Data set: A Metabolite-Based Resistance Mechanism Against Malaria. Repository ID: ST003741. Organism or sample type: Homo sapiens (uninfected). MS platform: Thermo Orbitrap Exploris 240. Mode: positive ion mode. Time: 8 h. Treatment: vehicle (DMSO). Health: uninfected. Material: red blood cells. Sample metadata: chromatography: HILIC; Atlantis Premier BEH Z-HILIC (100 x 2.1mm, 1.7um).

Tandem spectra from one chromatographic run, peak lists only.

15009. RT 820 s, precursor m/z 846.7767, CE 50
mz:908.567 int:76
mz:1225.646 int:86
mz:1577.645 int:82
mz:1939.077 int:89
mz:3018.699 int:100

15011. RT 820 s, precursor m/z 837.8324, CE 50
mz:118.125 int:83
mz:228.431 int:100

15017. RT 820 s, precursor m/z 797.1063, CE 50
mz:654.364 int:71
mz:767.439 int:100
mz:797.118 int:87

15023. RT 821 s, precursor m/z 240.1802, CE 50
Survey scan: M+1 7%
mz:51.313 int:74
mz:125.826 int:77
mz:163.819 int:92
mz:200.127 int:100

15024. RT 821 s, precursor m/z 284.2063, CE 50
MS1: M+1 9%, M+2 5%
mz:69.898 int:97
mz:80.072 int:94
mz:81.957 int:100
mz:150.188 int:99

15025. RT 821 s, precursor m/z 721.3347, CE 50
mz:84.081 int:51
mz:86.096 int:36
mz:110.071 int:100
mz:129.103 int:42
mz:714.122 int:26

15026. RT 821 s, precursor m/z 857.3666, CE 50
mz:462.385 int:100

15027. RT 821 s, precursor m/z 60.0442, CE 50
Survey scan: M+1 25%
mz:42.034 int:2
mz:43.018 int:39
mz:53.695 int:1
mz:60.044 int:100

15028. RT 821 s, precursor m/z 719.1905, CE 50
mz:228.424 int:100
mz:509.935 int:55

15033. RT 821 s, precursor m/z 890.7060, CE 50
mz:441.187 int:41
mz:445.209 int:31
mz:467.190 int:44
mz:553.312 int:39
mz:554.287 int:34
mz:654.358 int:93
mz:693.383 int:49
mz:699.889 int:33
mz:712.911 int:46
mz:750.436 int:37
mz:767.445 int:100
mz:772.428 int:68
mz:813.436 int:33
mz:866.487 int:40

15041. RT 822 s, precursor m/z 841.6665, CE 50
mz:405.226 int:57
mz:445.211 int:52
mz:476.262 int:52
mz:546.250 int:57
mz:553.313 int:82
mz:654.351 int:71
mz:767.450 int:100
mz:814.411 int:55
mz:820.487 int:55

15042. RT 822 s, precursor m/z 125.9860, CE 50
mz:74.327 int:25
mz:84.960 int:43
mz:103.283 int:26
mz:108.045 int:100
